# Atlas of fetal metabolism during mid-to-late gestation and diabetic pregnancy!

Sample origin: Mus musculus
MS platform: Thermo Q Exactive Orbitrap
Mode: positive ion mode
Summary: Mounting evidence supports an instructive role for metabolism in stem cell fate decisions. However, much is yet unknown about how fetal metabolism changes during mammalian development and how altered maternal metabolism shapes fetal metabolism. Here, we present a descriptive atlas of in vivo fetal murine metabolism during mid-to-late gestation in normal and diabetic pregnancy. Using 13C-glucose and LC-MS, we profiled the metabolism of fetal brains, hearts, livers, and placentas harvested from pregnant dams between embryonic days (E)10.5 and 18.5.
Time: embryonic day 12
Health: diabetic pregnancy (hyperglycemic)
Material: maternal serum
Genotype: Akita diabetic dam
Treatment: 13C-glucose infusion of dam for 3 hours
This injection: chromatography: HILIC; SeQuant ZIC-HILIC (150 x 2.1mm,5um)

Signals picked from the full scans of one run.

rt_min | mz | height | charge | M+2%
1.78 | 299.2573 | 3.4e5 | - | -
1.78 | 183.1488 | 3.3e5 | - | -
1.78 | 111.0804 | 3.3e5 | - | -
1.83 | 191.1637 | 3.6e5 | - | -
1.83 | 169.1217 | 3.5e5 | - | -
1.83 | 332.2786 | 3.3e5 | - | -
1.83 | 195.1375 | 3.2e5 | - | -
1.83 | 424.3404 | 3.0e5 | - | -
1.83 | 123.1166 | 3.0e5 | - | -
1.83 | 266.1588 | 2.9e5 | - | -
1.83 | 345.2734 | 2.5e5 | - | -
1.87 | 272.2575 | 4.1e5 | - | -
1.87 | 450.1742 | 4.0e5 | - | -
1.87 | 216.1951 | 3.2e5 | - | -
1.87 | 372.3095 | 3.0e5 | - | -
1.87 | 235.1799 | 2.8e5 | - | -
1.87 | 240.1586 | 2.6e5 | - | -
1.87 | 173.1169 | 2.6e5 | - | -
1.87 | 161.1320 | 2.6e5 | - | -
1.87 | 137.0957 | 2.5e5 | - | -
1.92 | 204.1223 | 2.5e5 | - | -
1.92 | 628.4915 | 2.1e5 | - | -
1.97 | 186.1119 | 4.0e5 | - | -
1.97 | 226.1430 | 3.9e5 | - | -
1.97 | 230.1389 | 2.9e5 | - | -
1.97 | 230.1746 | 2.9e5 | - | -
1.97 | 419.3140 | 2.6e5 | - | -
1.97 | 196.1326 | 2.2e5 | - | -
2.01 | 143.1062 | 3.7e5 | - | -
2.01 | 214.1429 | 3.1e5 | - | -
2.01 | 167.1062 | 2.5e5 | - | -
2.01 | 200.1274 | 1.6e5 | - | -
2.06 | 218.1381 | 3.5e5 | - | -
2.06 | 481.4157 | 2.9e5 | - | -
2.11 | 313.3201 | 2.7e5 | - | -
2.11 | 217.1711 | 2.2e5 | - | -
2.11 | 168.1379 | 1.7e5 | - | -
2.15 | 137.0805 | 2.5e5 | - | -
2.15 | 133.0857 | 1.6e5 | - | -
2.15 | 172.1157 | 1.5e5 | - | -
2.15 | 149.0229 | 1.4e5 | - | -
2.15 | 247.0530 | 1.4e5 | - | -
2.15 | 348.2240 | 1.2e5 | - | -
2.15 | 532.3531 | 8.5e4 | - | -
2.20 | 460.2806 | 3.9e5 | - | -
2.20 | 217.1541 | 2.3e5 | - | -
2.20 | 436.2806 | 1.5e5 | - | -
2.20 | 185.1167 | 1.1e5 | - | -
2.20 | 900.7957 | 1.0e5 | - | -
2.20 | 248.1484 | 9.1e4 | - | -
2.25 | 162.1121 | 2.6e5 | - | -
2.25 | 201.0855 | 2.5e5 | - | -
2.25 | 197.0931 | 2.4e5 | - | -
2.25 | 192.1808 | 1.7e5 | - | -
2.25 | 311.3044 | 1.6e5 | - | -
2.25 | 316.1744 | 1.1e5 | - | -
2.25 | 239.1748 | 9.7e4 | - | -
2.30 | 201.2336 | 3.7e5 | - | -
2.30 | 251.1018 | 3.4e5 | - | -
2.30 | 100.0759 | 2.8e5 | - | -
2.30 | 342.3102 | 2.8e5 | - | -
2.30 | 144.1015 | 1.6e5 | - | -
2.30 | 226.0831 | 1.0e5 | - | -
2.30 | 234.1329 | 9.7e4 | - | -
2.30 | 461.3358 | 6.4e4 | - | -
2.35 | 218.1745 | 3.3e5 | - | -
2.35 | 469.3986 | 1.7e5 | - | -
2.35 | 202.0525 | 1.2e5 | - | -
2.35 | 922.7804 | 1.2e5 | - | -
2.35 | 152.1066 | 1.2e5 | - | -
2.35 | 245.0372 | 1.2e5 | - | -
2.40 | 156.1015 | 4.0e5 | - | -
2.40 | 192.0684 | 2.5e5 | - | -
2.40 | 132.1017 | 2.2e5 | - | -
2.40 | 86.0604 | 1.8e5 | - | -
2.40 | 876.7960 | 1.7e5 | 1 | -
2.40 | 201.2375 | 1.7e5 | - | -
2.40 | 591.3616 | 1.6e5 | - | -
2.40 | 251.0477 | 1.3e5 | - | -
2.40 | 246.2168 | 9.4e4 | - | -
2.40 | 190.0494 | 7.4e4 | - | -
2.40 | 144.9818 | 7.1e4 | - | -
2.45 | 385.3411 | 2.8e5 | - | -
2.45 | 210.1095 | 2.4e5 | - | -
2.45 | 282.4091 | 1.5e5 | - | -
2.45 | 518.3380 | 1.1e5 | - | -
2.45 | 367.3306 | 9.6e4 | - | -
2.45 | 276.1447 | 8.3e4 | - | -
2.45 | 436.1586 | 7.1e4 | - | -
2.45 | 443.3286 | 6.7e4 | - | -
2.45 | 257.1487 | 5.4e4 | - | -
2.50 | 192.1274 | 3.9e5 | - | -
2.50 | 429.3132 | 1.3e5 | - | -
2.50 | 214.1543 | 1.2e5 | - | -
2.50 | 261.1259 | 1.1e5 | - | -
2.50 | 206.0803 | 7.5e4 | - | -
2.50 | 510.2810 | 6.7e4 | - | -
2.55 | 282.3994 | 2.4e5 | - | -
2.55 | 150.0579 | 1.9e5 | - | -
2.55 | 136.0390 | 1.3e5 | - | -
2.55 | 280.3832 | 7.3e4 | - | -
2.55 | 328.3394 | 6.4e4 | - | -
2.55 | 175.0474 | 5.5e4 | - | -
2.55 | 656.3353 | 5.5e4 | - | -
2.60 | 404.3258 | 4.0e5 | 1 | -
2.60 | 124.0966 | 2.0e5 | - | -
2.60 | 634.3303 | 1.2e5 | - | -
2.60 | 402.3101 | 1.1e5 | - | -
2.60 | 280.2156 | 9.5e4 | - | -
2.65 | 609.3431 | 3.3e5 | 1 | -
2.65 | 159.1124 | 1.7e5 | - | -
2.65 | 154.0494 | 1.6e5 | - | -
2.65 | 170.0959 | 1.5e5 | - | -
2.65 | 123.0393 | 8.9e4 | - | -
2.65 | 163.0612 | 8.6e4 | - | -
2.65 | 386.3446 | 7.6e4 | - | -
2.65 | 124.1119 | 7.3e4 | - | -
2.65 | 153.0860 | 4.9e4 | - | -
2.69 | 171.1203 | 3.6e5 | - | -
2.69 | 130.0861 | 2.4e5 | - | -
2.69 | 158.0808 | 1.8e5 | - | -
2.69 | 310.3284 | 1.1e5 | - | -
2.69 | 228.1224 | 5.5e4 | - | -
2.69 | 188.1556 | 4.5e4 | - | -
2.69 | 153.0445 | 4.3e4 | - | -
2.69 | 177.0654 | 4.2e4 | - | -
2.75 | 176.1277 | 2.1e5 | - | -
2.75 | 304.2988 | 9.5e4 | - | -
2.75 | 116.0706 | 9.0e4 | - | -
2.75 | 434.3359 | 7.5e4 | - | -
2.75 | 488.2986 | 5.4e4 | - | -
2.75 | 243.0969 | 4.9e4 | - | -
2.75 | 246.1328 | 4.8e4 | - | -
2.75 | 657.4010 | 3.9e4 | - | -
2.75 | 255.1583 | 3.5e4 | - | -
2.80 | 146.0808 | 1.5e5 | - | -
2.80 | 190.0858 | 1.5e5 | - | -
2.80 | 178.0528 | 1.2e5 | - | -
2.80 | 244.9968 | 5.4e4 | - | -
2.80 | 282.2420 | 4.5e4 | - | -
2.80 | 260.1483 | 4.3e4 | - | -
2.80 | 197.0569 | 3.1e4 | - | -
2.85 | 233.0914 | 3.1e5 | 1 | -
2.85 | 188.0914 | 3.1e5 | - | -
2.85 | 380.0857 | 1.8e5 | - | -
2.85 | 271.0738 | 1.7e5 | - | -
2.85 | 123.0404 | 1.3e5 | - | -
2.85 | 291.1904 | 1.2e5 | - | -
2.85 | 176.0372 | 1.1e5 | - | -
2.85 | 123.0910 | 8.6e4 | - | -
2.85 | 206.0844 | 8.1e4 | - | -
2.85 | 425.3361 | 6.3e4 | - | -
2.85 | 130.0649 | 5.2e4 | - | -
2.85 | 205.0637 | 5.1e4 | - | -
2.85 | 220.1361 | 4.9e4 | - | -
2.85 | 427.2977 | 4.5e4 | - | -
2.85 | 785.5846 | 4.4e4 | - | -
2.85 | 297.1434 | 4.0e4 | - | -
2.90 | 262.0232 | 1.8e5 | - | -
2.90 | 160.1077 | 1.2e5 | - | -
2.90 | 280.2091 | 1.2e5 | - | -
2.90 | 282.3119 | 1.1e5 | - | -
2.90 | 280.3177 | 7.3e4 | - | -
2.90 | 231.1332 | 6.6e4 | - | -
2.90 | 125.0708 | 6.5e4 | - | -
2.90 | 164.0537 | 5.8e4 | - | -
2.90 | 123.0721 | 5.1e4 | - | -
2.90 | 179.0632 | 3.0e4 | - | -
2.90 | 154.0440 | 3.0e4 | - | -
2.95 | 148.1328 | 4.0e5 | - | -
2.95 | 142.0859 | 1.6e5 | - | -
2.95 | 139.0499 | 1.6e5 | - | -
2.95 | 282.1562 | 1.5e5 | - | -
2.95 | 192.0901 | 4.4e4 | - | -
2.95 | 157.0968 | 3.6e4 | - | -
2.95 | 330.1687 | 3.4e4 | - | -
2.95 | 902.8117 | 3.2e4 | - | -
2.95 | 210.0790 | 3.0e4 | - | -
3.00 | 168.1015 | 2.3e5 | - | -
3.00 | 109.0319 | 8.8e4 | - | -
3.00 | 168.0652 | 7.4e4 | - | -
3.00 | 102.0916 | 4.0e4 | - | -
3.00 | 432.2364 | 3.3e4 | - | -
3.00 | 224.1850 | 2.3e4 | - | -
3.05 | 170.0808 | 4.8e4 | - | -
3.05 | 118.1226 | 4.8e4 | - | -
3.05 | 85.0652 | 3.4e4 | - | -
3.05 | 542.3211 | 3.3e4 | - | -
3.11 | 286.1024 | 1.6e5 | - | -
3.11 | 154.0606 | 5.2e4 | - | -
3.16 | 169.0604 | 1.5e5 | - | -
3.16 | 151.0611 | 7.6e4 | - | -
3.16 | 113.0710 | 3.3e4 | - | -
3.16 | 208.0634 | 2.8e4 | - | -
3.16 | 229.0811 | 2.4e4 | - | -
3.16 | 208.0962 | 2.2e4 | - | -
3.16 | 238.0413 | 2.1e4 | - | -
3.16 | 143.0812 | 2.1e4 | - | -
3.16 | 131.0700 | 1.9e4 | - | -
3.21 | 283.1028 | 8.4e4 | - | -
